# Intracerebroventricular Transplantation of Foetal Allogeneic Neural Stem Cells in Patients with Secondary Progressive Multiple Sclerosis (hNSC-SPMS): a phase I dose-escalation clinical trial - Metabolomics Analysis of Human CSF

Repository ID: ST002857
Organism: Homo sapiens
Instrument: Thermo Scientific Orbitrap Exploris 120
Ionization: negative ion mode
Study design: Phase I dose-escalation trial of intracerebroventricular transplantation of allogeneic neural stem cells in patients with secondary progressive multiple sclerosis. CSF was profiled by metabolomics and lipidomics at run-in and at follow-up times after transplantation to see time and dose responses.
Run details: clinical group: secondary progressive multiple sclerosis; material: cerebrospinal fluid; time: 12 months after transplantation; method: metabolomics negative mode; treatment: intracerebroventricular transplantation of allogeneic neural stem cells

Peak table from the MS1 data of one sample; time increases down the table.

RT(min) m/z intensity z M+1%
1.77 151.043 1.3e5 - -
1.77 201.113 1.1e5 - -
1.77 345.094 7.6e4 - -
1.77 207.942 6.1e4 - -
1.78 234.976 1.0e6 - -
1.78 212.002 5.2e5 - -
1.78 188.972 3.2e5 - -
1.78 177.968 2.9e5 - -
1.78 126.905 2.1e5 - -
1.78 85.030 1.9e5 - -
1.78 174.955 1.4e5 - -
1.78 222.956 8.2e4 - -
1.78 430.033 2.4e5 - -
1.78 101.061 8.2e4 - -
1.78 224.062 3.0e5 - -
1.78 261.134 2.2e5 - -
1.78 163.840 1.0e5 - -
1.78 165.837 9.2e4 - -
1.79 157.087 4.1e5 1 8
1.79 212.048 3.2e5 - -
1.79 221.958 2.4e5 - -
1.79 100.934 1.2e5 - -
1.79 171.048 1.2e5 - -
1.79 541.266 1.1e5 - -
1.79 151.040 8.5e4 - -
1.79 235.974 8.1e5 1 7
1.79 207.012 1.6e5 - -
1.79 213.026 1.5e5 - -
1.79 168.020 9.1e4 - -
1.80 167.020 9.0e5 - -
1.80 168.989 8.1e5 - -
1.80 186.056 5.0e5 - -
1.80 212.979 4.2e5 - -
1.80 178.067 2.7e5 - -
1.80 227.041 1.5e5 - -
1.80 149.010 1.4e5 - -
1.80 357.141 7.7e4 - -
1.80 106.041 7.5e4 - -
1.80 231.124 6.5e4 - -
1.80 182.010 6.3e4 - -
1.80 159.103 4.8e5 - -
1.80 215.129 2.9e5 - -
1.80 185.075 2.6e5 - -
1.80 287.150 1.6e5 - -
1.80 169.087 1.4e5 - -
1.80 165.056 1.4e5 - -
1.80 150.056 1.4e5 - -
1.80 255.124 8.0e4 - -
1.81 221.082 1.3e6 - -
1.81 183.103 3.8e5 1 9
1.81 275.150 8.2e4 - -
1.81 213.113 8.0e4 - -
1.81 403.197 6.1e4 - -
1.81 214.145 4.2e5 - -
1.81 192.083 2.1e5 - -
1.81 227.129 1.5e5 - -
1.81 162.020 8.3e4 - -
1.81 203.129 6.1e4 - -
1.82 236.096 5.9e5 - -
1.82 417.213 2.0e5 - -
1.82 205.072 1.2e5 - -
1.82 257.139 9.1e4 - -
1.82 239.129 9.0e4 - -
1.82 285.171 7.1e4 - -
1.82 211.098 6.4e4 - -
1.82 283.155 6.0e4 - -
1.82 225.008 7.9e5 - -
1.82 239.092 6.3e5 - -
1.82 241.073 5.8e5 - -
1.82 148.040 5.7e5 - -
1.82 301.166 4.8e5 - -
1.82 245.139 2.7e5 - -
1.82 278.995 2.4e5 - -
1.82 269.140 1.0e5 - -
1.82 243.124 8.4e4 - -
1.82 195.103 6.8e4 - -
1.83 253.145 8.7e5 - -
1.83 229.145 7.5e5 1 15
1.83 249.078 3.7e5 - -
1.83 173.118 3.0e5 - -
1.83 149.061 2.9e5 - -
1.83 115.076 2.9e5 - -
1.83 359.171 1.7e5 - -
1.83 237.113 1.3e5 - -
1.83 247.072 1.2e5 - -
1.83 289.166 1.1e5 - -
1.83 431.229 5.4e5 - -
1.83 497.167 3.9e5 1 29
1.83 345.155 1.6e5 - -
1.83 207.051 1.4e5 - -
1.83 228.161 7.8e5 - -
1.83 255.088 5.9e5 2 29
1.83 313.119 5.4e5 1 18
1.83 162.046 2.7e5 - -
1.83 180.056 2.2e5 - -
1.83 241.145 1.8e5 - -
1.83 225.113 1.8e5 - -
1.83 163.025 1.6e5 - -
1.83 225.062 1.4e5 - -
1.83 157.069 1.3e5 - -
